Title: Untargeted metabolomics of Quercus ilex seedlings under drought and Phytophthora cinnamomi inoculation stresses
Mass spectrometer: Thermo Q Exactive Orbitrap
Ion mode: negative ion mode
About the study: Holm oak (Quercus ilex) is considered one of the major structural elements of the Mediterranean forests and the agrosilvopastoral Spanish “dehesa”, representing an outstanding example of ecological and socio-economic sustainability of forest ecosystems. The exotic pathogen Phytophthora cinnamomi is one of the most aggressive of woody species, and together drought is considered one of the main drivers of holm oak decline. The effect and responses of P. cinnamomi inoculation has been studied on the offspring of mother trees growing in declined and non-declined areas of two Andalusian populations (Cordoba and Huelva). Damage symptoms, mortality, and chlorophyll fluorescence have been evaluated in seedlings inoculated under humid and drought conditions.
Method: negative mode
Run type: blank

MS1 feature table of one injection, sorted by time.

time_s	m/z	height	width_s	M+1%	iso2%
825	112.9459	2.7e5	7	-	-
826	241.8829	8.8e5	51	-	-
826	113.5550	5.3e5	1	-	-
827	113.0243	4.5e5	3	-	-
827	216.9092	1.5e5	21	-	-
829	196.8849	3.1e5	55	-	-
829	112.9896	1.9e6	3	-	-
830	98.9736	1.2e6	10	-	-
830	113.5555	8.2e5	3	-	-
830	97.4226	3.3e5	4	-	-
830	112.4200	8.2e5	3	-	-
830	113.5543	7.4e5	2	-	-
830	96.5204	2.6e5	7	-	-
830	98.9641	2.0e5	39	-	-
830	194.9553	1.6e5	9	-	-
831	112.9894	2.1e6	4	-	-
831	204.8925	2.7e5	46	-	-
831	113.0245	4.1e5	3	-	-
832	242.8934	2.1e5	25	-	-
832	112.9814	2.3e6	4	-	-
833	113.5562	4.8e5	2	-	-
834	98.9737	1.1e6	8	-	-
835	142.9748	3.6e6	11	-	-
835	194.9273	1.7e5	21	-	-
836	112.4197	5.5e5	2	-	-
837	315.8351	2.2e5	49	-	-
837	194.9553	1.7e5	4	-	-
838	89.0243	1.1e6	41	-	-
839	112.4206	6.6e5	3	-	-
839	113.5555	5.3e5	2	-	-
839	96.5203	2.0e5	3	-	-
839	112.4218	2.6e5	2	-	-
840	112.9463	2.9e5	4	-	-
840	96.5200	2.5e5	4	-	-
840	194.9553	1.6e5	2	-	-
841	113.0098	1.6e5	5	-	-
841	194.9543	1.5e5	4	-	-
842	113.0237	2.3e5	2	-	-
843	113.5541	5.6e5	4	-	-
843	142.9748	3.3e6	3	-	-
843	113.0252	2.0e5	5	-	-
843	194.9554	1.9e5	5	-	-
843	96.9712	1.6e6	2	-	-
843	336.8771	2.1e5	47	-	-
845	142.9748	3.2e6	2	-	-
845	113.5554	8.6e5	2	-	-
845	112.4204	8.3e5	3	-	-
845	96.5203	2.9e5	2	-	-
845	97.4225	2.9e5	2	-	-
846	89.0243	1.1e6	20	-	-
847	98.9737	1.1e6	13	-	-
848	112.4226	3.0e5	2	-	-
850	96.5192	2.1e5	2	-	-
851	113.5568	2.3e5	5	-	-
851	242.8928	2.0e5	12	-	-
852	113.5551	7.9e5	1	-	-
852	112.4197	7.9e5	1	-	-
852	96.5200	2.7e5	3	-	-
852	97.4225	2.7e5	4	-	-
852	140.9858	2.9e5	46	-	-
853	112.4210	4.3e5	6	-	-
855	75.0086	6.6e5	7	-	-
856	98.9737	1.0e6	3	-	-
856	113.5541	6.9e5	3	-	-
857	113.5585	1.5e5	3	-	-
857	113.5548	7.0e5	2	-	-
857	112.4203	6.8e5	2	-	-
857	97.4222	2.3e5	2	-	-
858	142.9748	3.0e6	2	-	-
860	112.4189	4.9e5	2	-	-
860	142.9748	3.1e6	2	3	-
860	112.9895	2.0e6	8	-	-
861	98.9737	1.0e6	6	-	-
862	113.5551	7.7e5	1	-	-
862	112.4196	7.5e5	1	-	-
862	97.4227	2.4e5	4	-	-
863	75.0086	6.6e5	5	-	-
863	142.9748	3.1e6	4	-	-
863	87.0086	7.4e5	65	-	-
863	112.4201	5.4e5	3	-	-
867	113.5549	5.3e5	2	-	-
867	96.5205	1.7e5	7	-	-
867	97.4213	1.7e5	6	-	-
867	96.9664	7.2e5	7	-	-
868	113.5534	5.6e5	2	-	-
869	98.9737	1.0e6	9	-	-
872	112.9916	7.6e5	4	-	-
873	89.0243	1.1e6	5	-	-
873	113.5542	6.5e5	1	-	-
874	112.4203	6.5e5	3	-	-
874	112.9949	2.4e5	4	-	-
874	113.0244	3.8e5	2	-	-
875	112.9589	1.7e5	11	-	-
875	113.0115	1.5e5	9	-	-
875	112.4186	4.2e5	2	-	-
875	113.5537	3.9e5	2	-	-
876	112.4215	3.5e5	2	-	-
876	113.5549	6.8e5	2	-	-
877	89.0243	1.1e6	2	6	-
877	142.9748	3.1e6	19	-	-
877	98.9737	9.2e5	8	-	-
878	89.0243	1.1e6	4	-	-
879	113.5570	2.8e5	3	-	-
880	112.4204	7.9e5	2	-	-
880	96.5199	2.2e5	3	-	-
880	97.4217	2.1e5	3	-	-
880	75.0086	6.4e5	2	-	-
883	89.0243	1.2e6	3	-	-
884	112.9468	2.9e5	2	-	-
885	96.9662	6.4e5	6	-	-
885	112.4219	3.4e5	4	-	-
885	112.9458	2.6e5	3	-	-
885	98.9737	9.0e5	4	-	-
885	113.0241	4.1e5	4	-	-
886	112.4201	6.9e5	5	-	-
886	113.5546	6.5e5	1	-	-
886	75.0086	7.0e5	6	-	-
887	98.9737	8.9e5	11	-	-
887	87.0086	7.5e5	10	-	-
889	142.9748	3.0e6	6	-	-
889	112.4184	3.8e5	1	-	-
890	112.4218	4.4e5	2	-	-
890	113.5557	7.9e5	1	-	-
890	97.4227	2.2e5	2	-	-
891	96.5192	2.0e5	2	-	-
891	89.0243	1.1e6	7	-	-
891	75.0086	6.3e5	3	-	-
891	242.8929	1.5e5	13	-	-
892	113.5545	8.1e5	2	-	-
892	112.4202	8.0e5	3	-	-
892	97.4219	2.3e5	3	-	-
892	96.5201	2.1e5	4	-	-
895	113.5549	7.2e5	5	-	-
896	75.0086	6.4e5	2	-	-
898	98.9737	7.9e5	2	-	-
898	113.0240	4.0e5	3	-	-
899	96.9751	2.3e5	1	-	-
